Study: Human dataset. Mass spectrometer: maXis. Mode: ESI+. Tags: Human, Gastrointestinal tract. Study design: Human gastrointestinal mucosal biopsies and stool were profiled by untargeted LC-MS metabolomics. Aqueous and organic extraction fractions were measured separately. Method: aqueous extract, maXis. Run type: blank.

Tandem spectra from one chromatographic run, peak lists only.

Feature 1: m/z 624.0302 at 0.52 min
>60%: 622.0286
5-25%: 540.0046
<5%: 331.9544; 393.9693; 413.9769; 415.9704; 455.9875; 475.9940; 477.9879; 558.0148; 624.0331

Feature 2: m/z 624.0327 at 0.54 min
>60%: 622.0285
5-25%: 540.0042
<5%: 393.9694; 413.9756; 455.9862; 475.9941; 477.9888; 541.0064; 558.0156; 624.0316

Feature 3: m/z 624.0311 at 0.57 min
>60%: 622.0282
5-25%: 477.9884; 540.0048
<5%: 331.9524; 393.9695; 413.9763; 415.9727; 455.9855; 475.9914; 558.0143; 624.0342

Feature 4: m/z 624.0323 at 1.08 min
>60%: 622.0289
5-25%: 540.0048
<5%: 393.9691; 415.9709; 455.9854; 475.9922; 477.9875; 558.0146; 624.0335

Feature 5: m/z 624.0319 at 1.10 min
>60%: 622.0293
5-25%: 540.0049
<5%: 331.9532; 393.9704; 413.9757; 415.9703; 455.9865; 475.9928; 477.9885; 558.0153

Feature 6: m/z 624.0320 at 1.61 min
>60%: 622.0288
5-25%: 477.9882; 540.0054
<5%: 331.9517; 393.9699; 413.9761; 415.9711; 455.9854; 475.9912; 558.0159; 624.0320

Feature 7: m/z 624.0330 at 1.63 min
>60%: 622.0289
5-25%: 477.9881; 540.0053
<5%: 393.9691; 413.9753; 455.9853; 475.9905; 558.0140; 624.0322

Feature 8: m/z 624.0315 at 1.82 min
>60%: 622.0287
5-25%: 477.9881; 540.0048; 558.0150
<5%: 331.9518; 393.9691; 455.9866; 475.9915; 624.0328

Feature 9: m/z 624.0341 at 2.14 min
>60%: 622.0292
5-25%: 540.0043
<5%: 393.9698; 455.9862; 475.9923; 477.9884; 558.0156; 624.0314

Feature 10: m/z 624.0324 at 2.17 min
>60%: 622.0289
5-25%: 540.0044
<5%: 393.9687; 455.9870; 475.9912; 477.9878; 558.0147; 624.0324

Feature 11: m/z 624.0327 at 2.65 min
>60%: 622.0289
5-25%: 477.9879; 540.0046
<5%: 331.9526; 393.9699; 413.9757; 455.9861; 475.9924; 558.0158; 624.0320

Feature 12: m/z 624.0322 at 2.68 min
>60%: 622.0287
5-25%: 477.9889; 540.0050
<5%: 393.9689; 455.9865; 475.9920; 558.0157; 624.0303

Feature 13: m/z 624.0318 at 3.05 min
>60%: 622.0289
5-25%: 477.9884; 540.0056
<5%: 393.9691; 415.9703; 455.9863; 475.9918; 558.0140; 624.0303

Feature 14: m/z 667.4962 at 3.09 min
>60%: 622.0297
5-25%: 375.2308; 422.3152; 478.0481; 540.0056; 540.0669; 560.7153; 583.0270; 603.2084; 623.0264; 624.1104
<5%: 329.9533; 375.9897; 412.8066; 449.8698; 471.2103; 487.8636; 491.0167; 508.0448; 512.4315; 576.1409; 608.7474

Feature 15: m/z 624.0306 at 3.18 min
>60%: 622.0289
5-25%: 540.0049
<5%: 331.9519; 393.9707; 413.9758; 455.9859; 475.9919; 477.9874; 558.0151; 624.0331

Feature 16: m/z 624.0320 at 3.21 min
>60%: 622.0287
5-25%: 540.0046
<5%: 393.9697; 413.9756; 455.9859; 475.9923; 477.9887; 558.0138; 624.0327

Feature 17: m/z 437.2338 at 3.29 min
>60%: 437.2350
<5%: 113.9603; 129.9705; 209.0390; 229.8834; 260.8970; 264.9873; 329.1664; 329.8231; 329.9675; 332.2281; 337.1884; 339.2428; 365.0358; 379.2225; 382.7846; 383.8392; 386.9415; 388.9617; 399.2133; 403.2785; 430.4049

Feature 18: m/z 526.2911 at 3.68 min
>60%: 526.2886
25-60%: 125.0306; 143.9970; 149.0012; 186.9857; 232.0980; 242.9853; 257.1446; 303.9518; 313.1906; 317.0541; 334.8595; 350.9927; 365.8035; 369.8104; 390.9088; 391.8486; 406.8072; 440.9893; 447.0837; 468.7758; 470.3178

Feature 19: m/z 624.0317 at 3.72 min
>60%: 622.0286
5-25%: 540.0045
<5%: 331.9539; 393.9693; 413.9748; 415.9728; 455.9858; 475.9921; 477.9876; 558.0156; 624.0320

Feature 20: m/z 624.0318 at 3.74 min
>60%: 622.0291
5-25%: 477.9890; 540.0049
<5%: 393.9706; 413.9741; 415.9715; 455.9866; 475.9926; 558.0148; 624.0341

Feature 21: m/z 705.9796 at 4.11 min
>60%: 644.0064
5-25%: 158.9650; 279.1069; 285.1265; 297.2075; 306.1875; 306.8488; 343.2157; 344.2042; 448.0128; 456.0128; 463.9207; 484.2527; 520.1776; 532.0362; 542.0131; 596.0388; 615.3469; 622.0197; 642.7604; 643.3048; 705.9791

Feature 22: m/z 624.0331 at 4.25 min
>60%: 622.0292
5-25%: 540.0060
<5%: 393.9703; 455.9867; 475.9936; 477.9885; 558.0140; 624.0351

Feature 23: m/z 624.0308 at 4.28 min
>60%: 622.0293
5-25%: 477.9892; 540.0046
<5%: 393.9692; 413.9753; 455.9875; 475.9939; 558.0147; 624.0316

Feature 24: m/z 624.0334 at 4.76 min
>60%: 622.0290
5-25%: 477.9888; 540.0052
<5%: 393.9693; 413.9758; 415.9711; 455.9851; 475.9934; 541.0063; 558.0165; 624.0329

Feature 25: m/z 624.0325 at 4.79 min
>60%: 622.0287
5-25%: 477.9881; 540.0058
<5%: 331.9525; 393.9711; 413.9759; 415.9723; 455.9874; 475.9935; 558.0148; 624.0341

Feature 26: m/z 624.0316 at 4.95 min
>60%: 622.0286
5-25%: 540.0057; 558.0165
<5%: 331.9524; 393.9696; 413.9769; 415.9717; 455.9862; 475.9925; 477.9879; 624.0342

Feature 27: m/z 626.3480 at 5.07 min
>60%: 623.0319
25-60%: 624.0319
5-25%: 269.9362; 351.9622; 414.9732; 477.9891; 541.0101; 559.0222
<5%: 287.9663; 288.9374; 331.9524; 393.9640; 413.9761; 435.9942; 456.9840; 458.9888; 475.9943; 476.7625; 477.0068; 478.9853; 560.0235; 623.1330

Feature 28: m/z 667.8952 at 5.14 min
>60%: 622.0264
5-25%: 133.0839; 177.1120; 477.9880; 540.0033; 623.0294
<5%: 54.9958; 130.0000; 133.1069; 134.0770; 210.1125; 221.1367; 232.1251; 338.9024; 351.9503; 391.1943; 413.9805; 455.9832; 475.9884; 520.1912; 558.0175; 597.7530

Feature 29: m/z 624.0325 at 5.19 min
>60%: 622.0290
5-25%: 477.9882; 540.0051
<5%: 331.9539; 351.9593; 393.9692; 413.9760; 415.9702; 455.9864; 475.9914; 558.0138; 624.0323

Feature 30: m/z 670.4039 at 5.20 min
>60%: 622.0270
25-60%: 623.0245
5-25%: 113.0539; 133.0859; 146.0940; 177.1107; 204.9710; 221.1435; 245.9344; 265.9846; 307.9600; 384.9029; 394.9392; 455.8296; 477.9871; 478.9828; 502.0052; 554.7720; 624.0292; 641.5209; 650.4885; 668.1119

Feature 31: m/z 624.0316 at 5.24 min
>60%: 622.0296
5-25%: 477.9870; 540.0057
<5%: 331.9534; 393.9684; 413.9751; 415.9719; 455.9872; 475.9923; 558.0161; 624.0327

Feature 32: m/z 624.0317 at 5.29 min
>60%: 622.0289
5-25%: 477.9885; 540.0057
<5%: 393.9705; 413.9756; 415.9715; 455.9869; 475.9922; 541.0056; 558.0142; 624.0332

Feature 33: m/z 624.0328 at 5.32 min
>60%: 622.0287
5-25%: 540.0052
<5%: 393.9696; 415.9729; 455.9860; 475.9935; 477.9889; 558.0152; 624.0306

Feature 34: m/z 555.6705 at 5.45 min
>60%: 133.0848; 177.1108
25-60%: 102.0675; 124.0787; 144.0734; 305.1520
5-25%: 134.0889; 138.0301; 149.0813; 151.0561; 155.1041; 188.1004; 207.0510; 210.1136; 221.1338; 242.8275; 263.1269; 349.1852; 371.9883; 394.8882; 447.4705; 535.2783

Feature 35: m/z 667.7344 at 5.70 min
>60%: 622.0294
5-25%: 133.0850; 155.0925; 623.0283; 624.0230
<5%: 84.0537; 102.0680; 146.0904; 169.0910; 177.1139; 199.1198; 214.9651; 221.1052; 373.9306; 476.0078; 477.9829; 511.7345; 540.0088; 558.0109; 602.0255; 619.5355; 622.1315

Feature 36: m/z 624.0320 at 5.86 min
>60%: 622.0293
5-25%: 477.9887; 540.0048
<5%: 331.9530; 393.9695; 413.9758; 455.9857; 475.9924; 558.0156; 624.0310

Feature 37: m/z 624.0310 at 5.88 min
>60%: 622.0287
5-25%: 477.9885; 540.0049; 558.0150
<5%: 331.9529; 393.9706; 413.9754; 415.9717; 455.9849; 475.9922; 624.0319

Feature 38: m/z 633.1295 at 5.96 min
>60%: 133.0857; 177.1115
25-60%: 102.0665; 146.0908
5-25%: 52.9860; 103.0355; 113.0648; 117.1053; 121.8481; 122.0677; 124.0791; 134.0908; 137.0672; 155.0990; 168.1031; 178.1143; 182.0616; 193.1126; 199.1299; 200.1266; 331.1868; 349.8167

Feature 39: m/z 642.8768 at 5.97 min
>60%: 133.0862; 144.0761; 177.1135
25-60%: 102.0669; 124.0771; 155.0990; 159.1003; 166.0854; 188.1040; 196.0852; 525.2983; 602.0257
5-25%: 113.0615; 134.0874; 140.0528; 178.1154; 189.0434; 210.1162; 284.1287; 309.1860; 523.1784; 569.3381

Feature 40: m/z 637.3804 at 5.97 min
>60%: 102.0672; 133.0855
25-60%: 144.0758; 146.0928; 166.0879; 177.1113; 221.1369; 635.3612
5-25%: 124.0800; 155.0986; 175.0949; 188.1023; 199.1315; 209.1068; 309.2174; 329.2600; 404.2010; 416.7130; 428.8021; 437.2412; 551.3102; 635.2883

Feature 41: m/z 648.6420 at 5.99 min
>60%: 133.0851; 177.1113
25-60%: 124.0806; 146.0945
5-25%: 88.8775; 102.0689; 144.0769; 157.0858; 158.0889; 164.1136; 166.0881; 177.1616; 188.1022; 190.1162; 199.1252; 222.1488; 230.1487; 233.0618; 437.2485; 564.8555; 569.3195; 613.3464

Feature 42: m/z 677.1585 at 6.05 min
>60%: 133.0848
25-60%: 102.0661; 124.0807; 146.0930; 177.1107
5-25%: 131.0663; 144.0754; 155.0977; 159.1010; 166.0875; 175.0966; 199.1296; 221.1337; 223.1582; 242.9386; 312.0622; 327.1990; 332.9530; 460.3056; 529.0874; 539.3557; 642.3924

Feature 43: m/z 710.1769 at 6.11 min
>60%: 102.0669; 124.0792; 133.0857; 177.1104
25-60%: 129.1004; 131.0592; 146.0928; 168.1069
5-25%: 147.1000; 157.1069; 175.0971; 185.0877; 190.1167; 221.1352; 226.1196; 229.1155; 231.1116; 276.2384; 310.1479; 386.2848; 429.2303; 501.8806

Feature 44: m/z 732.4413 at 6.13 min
>60%: 133.0849
25-60%: 102.0664; 124.0807; 177.1126
5-25%: 115.0749; 117.0881; 131.0687; 137.0649; 146.0923; 147.0387; 155.0980; 157.0819; 159.1002; 166.0917; 168.1057; 175.0949; 188.1022; 222.1439; 240.1121; 243.1541; 265.1636; 622.0156

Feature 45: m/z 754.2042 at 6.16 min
>60%: 133.0858; 177.1108
25-60%: 102.0665; 124.0808; 146.0933; 155.0982
5-25%: 111.0738; 117.0885; 129.1008; 131.0702; 136.0729; 159.1017; 168.1068; 173.0531; 175.0954; 199.1242; 201.1134; 221.1365; 263.1590; 339.2062; 534.9148; 540.0007

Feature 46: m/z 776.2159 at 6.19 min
>60%: 133.0854
25-60%: 102.0668; 117.0894; 124.0796; 146.0920; 177.1123
5-25%: 111.0721; 131.0670; 144.0785; 155.0977; 161.1133; 166.0879; 168.1057; 175.0963; 178.1189; 188.1056; 199.1237; 221.1378; 265.1635; 311.1712; 437.2488; 595.3113

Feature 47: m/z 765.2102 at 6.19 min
>60%: 133.0846
25-60%: 102.0659; 124.0841; 177.1111; 221.1395
5-25%: 81.9638; 115.0729; 146.0941; 155.1015; 155.1363; 161.1171; 168.1308; 199.1224; 208.0764; 212.1331; 220.1281; 232.1252; 309.1967; 417.9860; 630.3535; 695.9693; 739.9530

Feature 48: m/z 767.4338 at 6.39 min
>60%: 102.0629; 133.0798; 177.1045
25-60%: 124.0759; 190.1120
5-25%: 111.0696; 117.0845; 131.0633; 134.0790; 146.0868; 155.0917; 159.0973; 163.9829; 166.0828; 168.0986; 175.0858; 178.1070; 221.1289; 230.1385; 245.1260; 265.1490; 276.1483

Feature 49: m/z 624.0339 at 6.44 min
>60%: 622.0292
5-25%: 477.9891; 540.0053
<5%: 331.9526; 393.9702; 413.9753; 415.9723; 455.9867; 475.9928; 558.0147; 624.0314

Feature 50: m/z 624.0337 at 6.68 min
>60%: 622.0290
5-25%: 477.9877; 540.0054; 558.0152
<5%: 393.9695; 413.9741; 415.9708; 455.9863; 475.9914; 541.0077; 624.0311

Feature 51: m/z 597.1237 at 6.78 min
>60%: 299.0602
25-60%: 281.0488
5-25%: 144.0757; 149.0257; 155.0992; 159.1104; 189.0234; 207.0653; 225.0427; 233.0157; 245.0762; 251.0228; 260.0405; 264.0659; 269.0364; 281.0944; 282.0565; 300.0638; 317.0691; 375.0364; 393.0464; 535.2917

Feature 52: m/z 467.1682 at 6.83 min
>60%: 245.0777
5-25%: 149.0231; 156.9368; 178.0732; 225.0481; 233.0014; 236.8647; 246.0800; 250.9163; 259.9478; 279.3430; 288.8883; 296.8550; 298.8722; 313.1627; 325.0504; 326.3885; 344.9084; 356.8077; 386.9419; 391.4437; 435.7997

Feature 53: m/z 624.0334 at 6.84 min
>60%: 622.0292
5-25%: 540.0052; 558.0149
<5%: 331.9522; 393.9712; 413.9747; 415.9728; 455.9865; 475.9928; 477.9886; 541.0090; 624.0344

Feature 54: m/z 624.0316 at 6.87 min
>60%: 622.0291
5-25%: 477.9875; 540.0056
<5%: 331.9533; 393.9693; 413.9763; 415.9725; 455.9868; 475.9933; 541.0083; 558.0150; 624.0320

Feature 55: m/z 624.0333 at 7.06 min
>60%: 622.0291
5-25%: 477.9881; 540.0053
<5%: 393.9705; 413.9772; 455.9849; 475.9921; 558.0151; 624.0328

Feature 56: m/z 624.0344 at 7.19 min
>60%: 622.0291
5-25%: 477.9900; 540.0060; 558.0151
<5%: 393.9697; 455.9866; 475.9932; 624.0329

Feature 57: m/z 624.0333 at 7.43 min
>60%: 622.0289
5-25%: 540.0048
<5%: 351.9587; 393.9687; 413.9751; 455.9874; 475.9939; 477.9897; 558.0165; 624.0332

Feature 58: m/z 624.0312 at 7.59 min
>60%: 622.0287
5-25%: 477.9886; 540.0055
<5%: 331.9534; 393.9703; 415.9734; 455.9860; 475.9929; 558.0162; 624.0297

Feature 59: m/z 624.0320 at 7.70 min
>60%: 622.0289
5-25%: 477.9882; 540.0056
<5%: 331.9527; 393.9685; 413.9773; 415.9710; 455.9856; 475.9924; 541.0081; 558.0145; 624.0319

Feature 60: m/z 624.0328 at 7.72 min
>60%: 622.0288
5-25%: 477.9888; 540.0057; 558.0146
<5%: 331.9532; 393.9687; 413.9744; 415.9712; 455.9861; 475.9934

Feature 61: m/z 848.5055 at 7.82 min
>60%: 437.1915
25-60%: 438.1973
5-25%: 110.0226; 120.0796; 121.0858; 129.1052; 149.9416; 175.1143; 194.1333; 213.1214; 217.1360; 224.1363; 229.0825; 259.0926; 279.0671; 293.1640; 480.1802; 615.1646; 627.9052; 674.5864; 780.5483; 805.0224

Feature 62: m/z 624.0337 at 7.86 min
>60%: 622.0298
5-25%: 540.0057; 558.0149
<5%: 393.9705; 415.9723; 455.9855; 475.9909; 477.9882; 624.0325

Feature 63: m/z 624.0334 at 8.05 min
>60%: 622.0291
5-25%: 477.9884; 540.0057; 558.0153
<5%: 331.9530; 393.9693; 413.9757; 415.9709; 455.9871; 475.9933; 541.0053; 624.0309
